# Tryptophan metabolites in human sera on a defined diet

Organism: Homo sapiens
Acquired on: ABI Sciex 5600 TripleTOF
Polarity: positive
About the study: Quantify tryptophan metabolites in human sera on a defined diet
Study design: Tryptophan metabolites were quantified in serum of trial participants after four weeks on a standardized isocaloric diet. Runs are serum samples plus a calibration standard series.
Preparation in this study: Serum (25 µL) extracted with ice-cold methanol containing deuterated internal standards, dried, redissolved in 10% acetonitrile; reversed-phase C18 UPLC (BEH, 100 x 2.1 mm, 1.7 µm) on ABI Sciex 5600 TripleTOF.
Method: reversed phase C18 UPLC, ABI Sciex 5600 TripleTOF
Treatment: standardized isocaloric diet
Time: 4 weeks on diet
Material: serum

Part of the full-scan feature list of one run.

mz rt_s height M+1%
153.143 331 1.3e2 -
137.070 331 1.3e2 -
141.082 331 1.3e2 -
265.137 331 1.2e2 -
175.994 331 1.2e2 -
199.117 331 1.2e2 -
113.117 331 1.2e2 -
270.308 331 1.1e2 -
138.068 331 1.1e2 -
163.127 331 1.1e2 -
155.096 331 1.0e2 -
177.144 331 1.0e2 -
172.008 331 1.0e2 -
154.103 331 9.4e1 -
111.089 331 8.7e1 -
262.886 331 8.6e1 -
168.120 331 7.9e1 -
154.982 331 7.1e1 -
139.977 331 6.7e1 -
123.127 331 5.9e1 -
146.074 331 5.1e1 -
184.902 331 4.6e1 -
139.051 331 4.5e1 -
317.100 334 5.3e2 -
141.104 334 4.2e2 -
313.176 334 1.7e2 -
83.055 334 6.0e1 -
100.120 334 5.3e1 -
207.123 334 5.1e1 -
56.015 334 3.8e1 -
226.101 336 6.4e2 -
143.049 336 3.1e2 -
79.059 336 3.0e2 -
171.117 336 2.9e2 -
100.965 336 2.9e2 -
93.077 336 2.0e2 -
234.006 336 1.6e2 -
79.003 336 1.3e2 -
149.072 336 1.0e2 -
132.076 336 9.9e1 -
86.066 336 8.9e1 -
162.013 336 8.2e1 -
116.982 336 7.2e1 -
122.091 336 7.1e1 -
72.086 338 4.8e1 -
169.102 343 5.8e2 -
167.121 343 9.2e1 -
127.122 343 7.2e1 -
211.165 345 6.2e2 -
213.133 345 3.0e2 -
141.002 345 1.7e2 -
273.198 345 1.2e2 -
203.073 345 1.1e2 -
104.017 345 1.1e2 -
96.096 345 1.0e2 -
221.175 345 9.8e1 -
171.162 345 8.6e1 -
91.512 345 7.0e1 -
157.099 345 6.9e1 -
150.141 345 4.1e1 -
139.124 347 2.4e2 -
133.941 347 4.6e1 -
193.102 350 2.9e2 -
355.109 350 2.0e2 -
253.134 350 1.9e2 -
118.132 350 1.6e2 -
126.981 350 1.1e2 -
155.098 350 8.2e1 -
125.071 350 3.1e1 -
151.089 352 6.5e2 -
183.120 352 5.6e2 -
77.044 352 5.4e2 -
105.042 352 4.8e2 -
181.100 352 2.8e2 -
311.240 352 1.9e2 -
122.072 352 1.7e2 -
95.056 352 4.8e1 -
333.224 354 6.0e2 -
328.270 354 7.6e1 -
171.165 354 6.9e1 -
152.084 354 5.9e1 -
121.075 357 6.4e1 -
352.351 359 6.4e2 -
219.197 359 3.1e2 -
243.148 359 3.1e2 -
139.088 359 2.6e2 -
126.975 359 2.4e2 -
234.116 359 1.7e2 -
185.135 359 1.7e2 -
126.066 359 1.3e2 -
116.080 359 1.1e2 -
234.008 359 1.0e2 -
171.095 359 9.7e1 -
270.306 359 8.9e1 -
199.192 359 8.6e1 -
101.947 359 7.2e1 -
157.100 361 5.5e2 -
111.089 361 4.6e2 -
391.328 361 3.3e2 -
489.286 361 3.2e2 -
371.357 361 1.4e2 -
199.117 361 1.0e2 -
355.147 361 9.8e1 -
236.193 364 6.4e2 -
289.180 364 5.9e2 -
220.135 364 5.1e2 -
283.146 364 4.8e2 -
208.965 364 4.8e2 -
166.101 364 4.6e2 -
95.093 364 4.4e2 -
418.241 364 4.3e2 -
169.103 364 4.3e2 -
129.081 364 3.9e2 -
136.074 364 3.9e2 -
221.137 364 3.6e2 -
91.061 364 3.6e2 -
347.205 364 3.3e2 -
81.076 364 3.2e2 -
114.980 364 3.1e2 -
94.073 364 2.8e2 -
130.061 364 2.8e2 -
143.972 364 2.8e2 -
107.095 364 2.7e2 -
123.091 364 2.7e2 -
297.167 364 2.7e2 -
217.213 364 2.6e2 -
158.167 364 2.5e2 -
122.975 364 2.4e2 -
99.051 364 2.4e2 -
90.513 364 2.4e2 -
465.498 364 2.4e2 -
341.133 364 2.2e2 -
128.982 364 2.1e2 -
99.956 364 2.1e2 -
413.315 364 1.8e2 -
369.395 364 1.7e2 -
104.016 364 1.7e2 -
94.973 364 1.6e2 -
93.077 364 1.6e2 -
327.114 364 1.6e2 -
103.963 364 1.6e2 -
98.991 364 1.5e2 -
271.293 364 1.5e2 -
160.977 364 1.4e2 -
239.262 364 1.4e2 -
383.339 364 1.3e2 -
110.970 364 1.2e2 -
158.097 364 1.1e2 -
100.941 364 1.1e2 -
255.147 366 5.4e2 -
151.090 366 2.6e2 -
215.148 366 2.5e2 -
257.166 366 9.8e1 -
105.079 366 7.7e1 -
116.985 366 6.7e1 -
140.106 368 2.1e2 -
241.278 368 1.7e2 -
101.971 368 1.5e2 -
172.994 368 1.4e2 -
225.135 370 2.8e2 -
69.998 370 1.4e2 -
235.193 370 9.9e1 -
235.122 370 9.8e1 -
185.003 370 8.3e1 -
110.017 370 8.1e1 -
182.101 370 7.8e1 -
158.132 370 7.8e1 -
113.044 370 7.2e1 -
85.034 370 4.4e1 -
371.142 373 3.0e2 -
90.954 373 1.2e2 -
128.082 373 1.1e2 -
271.148 373 7.3e1 -
118.948 373 5.7e1 -
113.117 373 4.8e1 -
125.107 375 4.4e2 -
186.132 375 2.6e2 -
218.045 375 2.3e2 -
180.120 375 8.8e1 -
241.168 377 5.9e2 -
141.971 377 5.0e2 -
377.256 377 4.8e2 -
100.964 377 3.8e2 -
123.066 377 3.6e2 -
171.118 377 3.5e2 -
207.121 377 2.9e2 -
261.157 377 2.6e2 -
161.028 377 2.5e2 -
225.281 377 2.4e2 -
145.967 377 1.8e2 -
147.127 377 1.4e2 -
336.166 377 1.4e2 -
123.126 377 1.3e2 -
133.940 377 1.2e2 -
209.104 377 8.8e1 -
125.975 377 5.0e1 -
212.185 380 1.7e2 -
153.038 384 6.4e2 -
193.141 384 2.1e2 -
283.145 384 2.1e2 -
